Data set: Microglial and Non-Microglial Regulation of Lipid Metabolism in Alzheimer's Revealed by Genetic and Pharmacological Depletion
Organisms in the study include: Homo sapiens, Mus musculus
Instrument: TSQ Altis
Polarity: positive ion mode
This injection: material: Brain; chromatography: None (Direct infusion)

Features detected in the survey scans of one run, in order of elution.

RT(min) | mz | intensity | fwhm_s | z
0.83 | 582.7 | 3.8e5 | 5 | -
0.83 | 554.2 | 3.7e5 | 6 | -
0.83 | 561.8 | 3.7e5 | 9 | -
0.83 | 852.6 | 3.7e5 | 11 | -
0.83 | 953.4 | 2.9e5 | 254 | -
0.84 | 728.9 | 4.8e5 | 7 | -
0.84 | 915.2 | 3.8e5 | 6 | 1
0.84 | 944.8 | 3.5e5 | 7 | -
0.84 | 617.4 | 3.4e5 | 8 | -
0.84 | 665.5 | 3.1e5 | 21 | -
0.84 | 840.0 | 2.9e5 | 5 | -
0.84 | 968.0 | 2.8e5 | 8 | -
0.84 | 980.6 | 4.4e5 | 11 | 1
0.84 | 592.1 | 4.1e5 | 11 | -
0.84 | 578.8 | 4.0e5 | 12 | -
0.84 | 643.2 | 3.4e5 | 6 | -
0.84 | 983.7 | 3.0e5 | 262 | -
0.84 | 922.8 | 3.0e5 | 4 | -
0.84 | 626.9 | 2.9e5 | 19 | -
0.85 | 652.3 | 4.2e5 | 252 | -
0.85 | 927.7 | 3.8e5 | 7 | -
0.85 | 529.9 | 3.8e5 | 10 | -
0.85 | 584.3 | 3.6e5 | 4 | -
0.85 | 672.9 | 3.4e5 | 11 | -
0.85 | 917.4 | 3.4e5 | 287 | -
0.85 | 595.6 | 3.4e5 | 8 | -
0.85 | 642.6 | 3.2e5 | 14 | -
0.85 | 684.3 | 3.2e5 | 5 | -
0.85 | 944.5 | 3.0e5 | 6 | -
0.85 | 885.4 | 2.9e5 | 331 | -
0.85 | 879.9 | 2.8e5 | 7 | -
0.86 | 645.3 | 7.6e5 | 2 | 1
0.86 | 883.8 | 5.3e5 | 8 | -
0.86 | 515.3 | 5.0e5 | 10 | -
0.86 | 504.3 | 4.6e5 | 5 | -
0.86 | 649.3 | 4.4e5 | 270 | -
0.86 | 882.9 | 4.3e5 | 11 | -
0.86 | 691.8 | 3.5e5 | 4 | -
0.86 | 666.9 | 3.5e5 | 6 | -
0.86 | 920.6 | 3.4e5 | 270 | -
0.86 | 709.2 | 3.1e5 | 6 | -
0.86 | 988.5 | 3.1e5 | 12 | -
0.86 | 671.1 | 3.0e5 | 9 | -
0.86 | 939.5 | 2.8e5 | 258 | -
0.87 | 760.5 | 2.6e6 | 4 | -
0.87 | 597.6 | 4.7e5 | 4 | -
0.87 | 599.1 | 4.6e5 | 12 | -
0.87 | 596.9 | 4.2e5 | 11 | -
0.87 | 531.3 | 3.8e5 | 13 | -
0.87 | 514.3 | 3.5e5 | 11 | -
0.87 | 555.4 | 3.4e5 | 7 | -
0.87 | 568.6 | 3.3e5 | 8 | -
0.87 | 937.6 | 3.1e5 | 17 | -
0.87 | 543.0 | 3.1e5 | 7 | -
0.87 | 958.4 | 2.9e5 | 265 | -
0.88 | 514.9 | 6.8e5 | 8 | -
0.88 | 772.1 | 5.9e5 | 4 | -
0.88 | 583.1 | 5.6e5 | 10 | -
0.88 | 552.9 | 5.6e5 | 6 | -
0.88 | 778.9 | 4.5e5 | 13 | -
0.88 | 640.4 | 4.5e5 | 272 | -
0.88 | 598.7 | 4.3e5 | 17 | -
0.88 | 539.2 | 4.1e5 | 29 | -
0.88 | 721.3 | 3.8e5 | 257 | -
0.88 | 828.7 | 3.6e5 | 259 | -
0.88 | 572.9 | 3.5e5 | 6 | -
0.88 | 536.2 | 3.4e5 | 13 | -
0.88 | 590.2 | 3.3e5 | 8 | -
0.88 | 916.5 | 3.3e5 | 269 | -
0.88 | 690.0 | 3.2e5 | 5 | -
0.88 | 716.0 | 3.1e5 | 266 | -
0.88 | 662.0 | 3.0e5 | 287 | -
0.88 | 715.4 | 3.0e5 | 316 | -
0.88 | 501.5 | 3.0e5 | 3 | -
0.88 | 520.1 | 2.8e5 | 14 | -
0.89 | 780.1 | 7.1e5 | 9 | -
0.89 | 529.2 | 6.7e5 | 10 | -
0.89 | 530.3 | 5.1e5 | 14 | -
0.89 | 735.8 | 4.4e5 | 5 | -
0.89 | 650.2 | 4.4e5 | 251 | -
0.89 | 706.1 | 3.4e5 | 7 | -
0.89 | 673.3 | 3.3e5 | 257 | -
0.89 | 675.8 | 3.3e5 | 4 | -
0.89 | 987.5 | 3.2e5 | 4 | -
0.89 | 560.1 | 3.2e5 | 4 | -
0.89 | 557.9 | 3.2e5 | 6 | -
0.89 | 985.6 | 2.9e5 | 257 | -
0.89 | 940.5 | 2.8e5 | 5 | -
0.90 | 615.4 | 5.8e5 | 268 | -
0.90 | 858.5 | 5.0e5 | 8 | -
0.90 | 874.4 | 4.6e5 | 276 | -
0.90 | 551.9 | 4.6e5 | 11 | -
0.90 | 850.0 | 4.5e5 | 9 | 1
0.90 | 857.6 | 4.3e5 | 265 | -
0.90 | 724.8 | 4.0e5 | 6 | 1
0.90 | 556.2 | 4.0e5 | 9 | -
0.90 | 856.7 | 3.9e5 | 252 | -
0.90 | 600.0 | 3.6e5 | 5 | -
0.90 | 963.6 | 3.3e5 | 13 | -
0.90 | 996.4 | 3.2e5 | 16 | 1
0.90 | 579.9 | 3.0e5 | 17 | -
0.90 | 691.0 | 2.9e5 | 5 | -
0.90 | 965.6 | 2.8e5 | 3 | -
0.90 | 561.4 | 2.8e5 | 8 | -
0.90 | 553.3 | 6.5e5 | 15 | -
0.90 | 648.5 | 4.8e5 | 251 | -
0.90 | 708.6 | 4.8e5 | 258 | -
0.90 | 845.7 | 4.6e5 | 10 | -
0.90 | 757.4 | 4.6e5 | 258 | -
0.90 | 650.8 | 4.2e5 | 8 | -
0.90 | 707.1 | 3.9e5 | 3 | -
0.90 | 567.8 | 3.6e5 | 7 | -
0.90 | 631.7 | 3.5e5 | 249 | -
0.90 | 889.4 | 3.3e5 | 25 | -
0.90 | 948.6 | 3.3e5 | 273 | -
0.90 | 608.3 | 3.1e5 | 18 | -
0.90 | 935.9 | 2.9e5 | 5 | -
0.90 | 900.1 | 2.9e5 | 9 | -
0.91 | 510.2 | 5.4e5 | 36 | -
0.91 | 746.1 | 5.2e5 | 3 | -
0.91 | 801.5 | 4.5e5 | 12 | -
0.91 | 658.6 | 3.8e5 | 251 | -
0.91 | 884.6 | 3.5e5 | 255 | -
0.91 | 578.2 | 3.5e5 | 14 | -
0.91 | 660.4 | 3.3e5 | 264 | -
0.91 | 676.8 | 3.2e5 | 250 | -
0.91 | 629.7 | 3.0e5 | 256 | -
0.91 | 826.0 | 2.9e5 | 255 | -
0.91 | 585.8 | 2.8e5 | 18 | -
0.92 | 753.5 | 1.1e6 | 251 | -
0.92 | 505.2 | 6.2e5 | 13 | -
0.92 | 710.4 | 4.7e5 | 37 | -
0.92 | 832.8 | 4.5e5 | 5 | -
0.92 | 931.7 | 4.3e5 | 268 | 1
0.92 | 575.3 | 4.2e5 | 8 | -
0.92 | 659.5 | 4.0e5 | 11 | -
0.92 | 606.6 | 3.8e5 | 6 | -
0.92 | 889.7 | 3.7e5 | 249 | -
0.92 | 644.0 | 3.6e5 | 7 | -
0.92 | 657.1 | 3.5e5 | 4 | -
0.92 | 994.6 | 3.5e5 | 9 | -
0.92 | 616.2 | 3.4e5 | 259 | -
0.92 | 604.9 | 3.3e5 | 263 | -
0.92 | 863.3 | 3.3e5 | 8 | -
0.92 | 993.6 | 3.2e5 | 250 | -
0.92 | 991.4 | 3.1e5 | 9 | 1
0.92 | 662.8 | 3.0e5 | 251 | -
0.92 | 922.3 | 2.9e5 | 253 | -
0.92 | 568.2 | 2.8e5 | 7 | -
0.92 | 977.4 | 2.8e5 | 5 | -
0.93 | 752.0 | 5.5e5 | 5 | -
0.93 | 596.4 | 4.5e5 | 13 | -
0.93 | 730.3 | 4.5e5 | 4 | -
0.93 | 865.5 | 4.3e5 | 250 | -
0.93 | 902.6 | 4.0e5 | 11 | -
0.93 | 872.2 | 3.7e5 | 5 | 1
0.93 | 989.6 | 3.6e5 | 253 | -
0.93 | 875.5 | 3.4e5 | 257 | -
0.93 | 621.2 | 3.4e5 | 266 | -
0.93 | 700.1 | 3.4e5 | 6 | -
0.93 | 623.5 | 3.2e5 | 5 | -
0.93 | 844.1 | 3.1e5 | 3 | -
0.93 | 585.0 | 3.1e5 | 17 | -
0.93 | 618.0 | 3.0e5 | 6 | -
0.93 | 907.3 | 3.0e5 | 258 | -
0.93 | 927.4 | 2.9e5 | 10 | -
0.94 | 550.5 | 6.5e5 | 8 | -
0.94 | 838.1 | 5.7e5 | 4 | -
0.94 | 574.0 | 5.3e5 | 6 | -
0.94 | 573.4 | 5.2e5 | 12 | -
0.94 | 836.9 | 4.4e5 | 7 | -
0.94 | 961.5 | 3.9e5 | 257 | 1
0.94 | 654.9 | 3.9e5 | 248 | -
0.94 | 866.4 | 3.9e5 | 261 | 1
0.94 | 593.8 | 3.8e5 | 13 | -
0.94 | 894.6 | 3.8e5 | 260 | -
0.94 | 580.8 | 3.7e5 | 13 | -
0.94 | 557.5 | 3.6e5 | 11 | -
0.94 | 615.0 | 3.6e5 | 252 | -
0.94 | 532.8 | 3.2e5 | 6 | -
0.94 | 913.4 | 3.2e5 | 12 | 1
0.94 | 877.7 | 3.2e5 | 247 | -
0.94 | 708.2 | 3.1e5 | 4 | -
0.94 | 644.9 | 3.0e5 | 251 | -
0.94 | 881.3 | 3.0e5 | 3 | -
0.94 | 719.2 | 3.0e5 | 8 | -
0.95 | 513.2 | 5.2e5 | 13 | -
0.95 | 749.7 | 4.9e5 | 257 | -
0.95 | 512.6 | 4.3e5 | 8 | -
0.95 | 911.6 | 4.3e5 | 8 | -
0.95 | 647.7 | 4.1e5 | 250 | -
0.95 | 661.2 | 4.0e5 | 7 | -
0.95 | 699.4 | 3.9e5 | 11 | -
0.95 | 888.4 | 3.6e5 | 255 | -
0.95 | 871.4 | 3.6e5 | 264 | -
0.95 | 600.7 | 3.6e5 | 5 | -
0.95 | 904.0 | 3.5e5 | 246 | -
0.95 | 827.7 | 3.4e5 | 5 | -
0.95 | 527.9 | 3.3e5 | 5 | -
0.95 | 521.1 | 3.3e5 | 13 | -
